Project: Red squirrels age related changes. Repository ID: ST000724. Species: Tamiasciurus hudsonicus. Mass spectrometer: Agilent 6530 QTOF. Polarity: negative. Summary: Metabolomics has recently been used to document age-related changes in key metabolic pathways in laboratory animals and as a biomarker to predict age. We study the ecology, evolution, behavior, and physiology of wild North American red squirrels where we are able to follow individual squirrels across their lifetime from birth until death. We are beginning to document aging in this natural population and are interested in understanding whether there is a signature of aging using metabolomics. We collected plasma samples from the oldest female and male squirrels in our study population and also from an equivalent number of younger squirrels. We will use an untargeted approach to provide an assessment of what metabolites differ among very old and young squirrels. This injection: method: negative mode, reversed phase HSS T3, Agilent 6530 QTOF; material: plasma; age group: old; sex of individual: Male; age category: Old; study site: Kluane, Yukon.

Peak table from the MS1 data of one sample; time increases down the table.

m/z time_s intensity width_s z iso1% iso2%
994.529 1390 1.9e3 6 1 47 53
173.926 1390 7.8e3 8 - - -
192.928 1390 2.1e3 13 - - -
494.361 1391 1.6e3 4 - - -
129.936 1391 5.6e3 8 - - -
163.898 1391 5.4e3 7 - - -
119.908 1391 4.7e3 6 - - -
348.944 1391 2.3e3 6 - - -
165.895 1391 2.1e3 7 - - -
159.947 1391 2.0e3 8 - - -
802.544 1391 1.8e3 11 1 59 -
203.972 1391 1.7e3 9 - - -
121.905 1391 1.5e3 5 - - -
362.945 1392 3.3e3 9 - - -
428.188 1392 2.4e3 8 - - -
145.926 1392 2.3e3 7 - - -
970.553 1392 1.5e3 8 - - -
207.924 1392 1.3e3 9 - - -
134.864 1392 2.8e3 45 - - -
333.279 1392 2.6e3 4 - - -
115.956 1392 1.6e3 6 - - -
744.504 1392 1.3e3 4 1 71 -
786.513 1392 1.3e3 8 - - -
587.202 1393 4.3e3 2 1 52 -
839.496 1393 2.7e3 5 - - -
946.561 1393 2.1e3 9 1 73 52
817.533 1393 2.1e3 8 - - -
602.207 1393 2.1e3 7 - - -
393.271 1393 1.4e3 5 - - -
837.525 1393 1.3e3 8 - - -
615.194 1393 1.3e3 6 - - -
796.514 1393 6.8e3 6 1 49 -
868.551 1393 3.3e3 10 1 48 -
601.204 1393 3.2e3 8 - - -
790.535 1393 2.8e3 6 1 51 -
698.472 1393 1.7e3 3 - - -
481.211 1393 1.6e3 5 - - -
386.194 1393 1.5e3 4 - - -
762.488 1393 1.4e3 5 1 73 -
669.463 1394 8.2e3 4 1 44 49
708.465 1394 7.0e3 4 1 65 27
446.191 1394 5.0e3 4 1 26 33
814.519 1394 4.6e3 4 - - -
134.892 1394 4.1e3 8 - - -
684.463 1394 2.9e3 4 - - -
692.493 1394 2.9e3 3 - - -
463.326 1394 2.3e3 4 - - -
699.464 1394 2.3e3 5 1 56 -
946.729 1394 2.2e3 4 1 83 -
725.491 1394 2.0e3 4 1 61 -
820.536 1394 1.9e3 8 - - -
740.514 1394 1.4e3 22 - - -
381.195 1394 1.3e3 3 - - -
319.241 1394 7.4e3 3 1 26 43
419.239 1394 6.5e3 4 1 24 -
657.505 1394 6.4e3 3 1 41 -
567.537 1394 4.7e3 3 1 45 -
666.455 1394 3.2e3 4 1 68 26
659.442 1394 2.6e3 4 1 41 94
895.769 1394 2.5e3 2 - - -
648.465 1394 2.2e3 2 - - -
688.453 1394 2.1e3 3 1 55 47
729.624 1394 2.1e3 3 1 62 -
931.755 1394 2.0e3 3 - - -
440.158 1394 1.7e3 3 - - -
719.481 1394 1.6e3 3 - - -
428.191 1394 1.6e3 5 - - -
957.740 1394 1.5e3 3 - - -
686.465 1394 1.5e3 3 1 45 -
963.757 1394 1.5e3 2 1 65 -
837.543 1394 1.4e3 9 - - -
827.534 1394 1.4e3 4 - - -
399.212 1394 1.4e3 5 - - -
758.514 1394 1.3e3 5 1 67 -
647.476 1394 1.3e3 2 - - -
413.134 1394 1.3e3 3 - - -
398.214 1395 3.5e3 4 - - -
597.362 1395 2.0e3 3 - - -
409.211 1395 1.7e3 3 - - -
754.502 1395 1.4e3 27 - - -
865.568 1395 1.3e3 5 - - -
846.555 1396 4.6e3 12 1 46 -
840.538 1396 7.9e3 8 1 46 -
431.196 1396 7.9e3 5 1 26 -
808.526 1396 4.6e3 4 1 58 60
433.206 1396 3.0e3 5 - - -
894.563 1396 1.5e3 9 - - -
588.210 1396 1.5e3 3 - - -
871.556 1396 1.3e3 8 - - -
876.544 1397 2.4e3 3 - - -
442.234 1397 2.0e3 2 - - -
954.541 1397 2.0e3 4 1 45 36
904.568 1397 1.9e3 5 - - -
487.304 1397 1.6e3 10 - - -
720.501 1398 3.4e3 3 1 63 32
536.372 1398 2.1e3 4 - - -
359.296 1398 1.6e3 3 - - -
377.267 1399 7.6e3 3 1 23 12
624.425 1399 5.2e3 4 1 41 -
496.216 1399 3.6e3 3 1 42 15
746.518 1399 3.1e3 3 1 72 30
428.184 1399 2.4e3 3 1 43 28
459.214 1399 1.9e3 3 - - -
410.208 1399 1.7e3 2 - - -
447.183 1399 1.6e3 3 - - -
831.533 1399 1.4e3 8 - - -
794.522 1399 1.3e3 13 1 52 -
930.566 1399 6.7e3 6 1 56 -
438.208 1399 5.1e3 4 1 38 -
311.292 1399 3.4e3 4 - - -
409.205 1399 3.0e3 4 - - -
866.554 1399 2.7e3 7 1 55 -
627.223 1399 1.9e3 3 1 49 -
890.545 1399 1.6e3 3 1 64 -
613.221 1399 1.6e3 4 1 60 -
774.527 1400 5.6e3 5 1 37 -
912.559 1400 1.8e3 6 1 66 -
447.348 1400 1.3e3 3 - - -
792.566 1400 1.3e3 4 - - -
693.493 1400 4.0e3 6 1 53 -
683.461 1400 3.4e3 10 - - -
998.551 1400 2.5e3 6 - - -
780.517 1400 1.4e3 8 1 58 -
685.475 1401 2.6e3 5 1 48 -
904.580 1401 1.6e3 12 1 58 -
650.442 1401 3.5e3 3 - - -
758.529 1401 1.7e3 5 - - -
986.519 1402 1.6e3 11 - - -
990.522 1402 1.4e3 9 1 71 -
919.553 1402 1.8e3 7 - - -
849.555 1402 1.6e3 4 - - -
822.535 1402 1.5e3 7 - - -
772.514 1403 6.1e3 5 1 48 -
996.541 1403 3.9e3 6 1 53 -
428.188 1403 2.6e3 18 - - -
129.936 1404 7.1e3 14 - - -
173.958 1404 6.8e3 19 - - -
348.941 1404 3.5e3 3 1 32 -
171.946 1404 1.8e3 7 - - -
215.958 1404 1.6e3 8 - - -
744.526 1404 1.5e3 3 1 49 -
908.534 1404 1.3e3 3 - - -
231.931 1404 4.4e3 19 - - -
870.574 1404 1.4e3 7 - - -
691.479 1405 5.0e3 6 1 44 -
681.451 1405 4.5e3 6 1 44 -
692.479 1405 2.4e3 6 - - -
682.455 1405 1.9e3 6 - - -
776.536 1405 1.4e3 9 - - -
884.551 1405 4.8e3 12 - - -
806.513 1405 4.3e3 8 1 49 -
848.568 1405 2.0e3 8 - - -
952.528 1405 1.7e3 9 - - -
487.306 1405 1.4e3 6 - - -
711.503 1406 1.3e3 7 1 57 -
335.294 1406 2.1e3 4 - - -
953.539 1406 2.0e3 64 - - -
833.553 1406 1.6e3 4 - - -
470.232 1407 4.4e3 4 1 46 -
297.279 1407 4.2e3 4 1 33 -
910.553 1407 3.1e3 10 1 61 -
770.527 1407 1.4e3 4 1 75 -
569.343 1407 1.4e3 10 - - -
221.905 1407 1.3e3 4 - - -
843.558 1407 5.8e3 8 - - -
876.554 1407 2.6e3 16 1 59 -
918.564 1407 1.6e3 3 - - -
524.299 1407 1.5e3 13 - - -
874.556 1407 1.5e3 3 1 61 -
884.560 1408 4.9e3 3 - - -
832.534 1408 3.1e3 6 1 51 -
705.519 1408 1.7e3 4 - - -
890.578 1408 1.6e3 4 1 49 -
593.405 1409 2.6e3 3 1 37 -
583.370 1409 1.7e3 3 - - -
561.380 1409 1.3e3 4 - - -
740.499 1409 1.5e3 3 - - -
487.305 1409 1.4e3 36 - - -
462.371 1409 1.3e3 4 1 45 -
978.530 1409 1.3e3 8 1 55 51
316.927 1410 1.3e3 6 - - -
918.539 1410 1.4e3 3 - - -
716.489 1411 2.3e3 3 1 55 -
638.438 1411 1.4e3 6 - - -
890.593 1411 1.3e3 8 - - -
207.923 1412 2.2e3 36 - - -
352.918 1412 1.6e3 20 - - -
102.953 1412 1.9e3 5 - - -
874.571 1412 1.5e3 8 1 64 -
774.533 1413 1.5e3 4 1 63 32
637.431 1413 1.5e3 4 - - -
619.418 1413 1.3e3 4 - - -
930.567 1413 6.1e3 5 1 54 -
852.552 1413 4.9e3 4 1 57 56
756.518 1413 2.1e3 6 1 52 -
774.528 1413 1.5e3 5 1 63 31
988.522 1413 1.5e3 7 1 50 -
355.321 1413 1.3e3 3 - - -
998.552 1414 2.5e3 4 - - -
607.392 1414 1.9e3 3 - - -
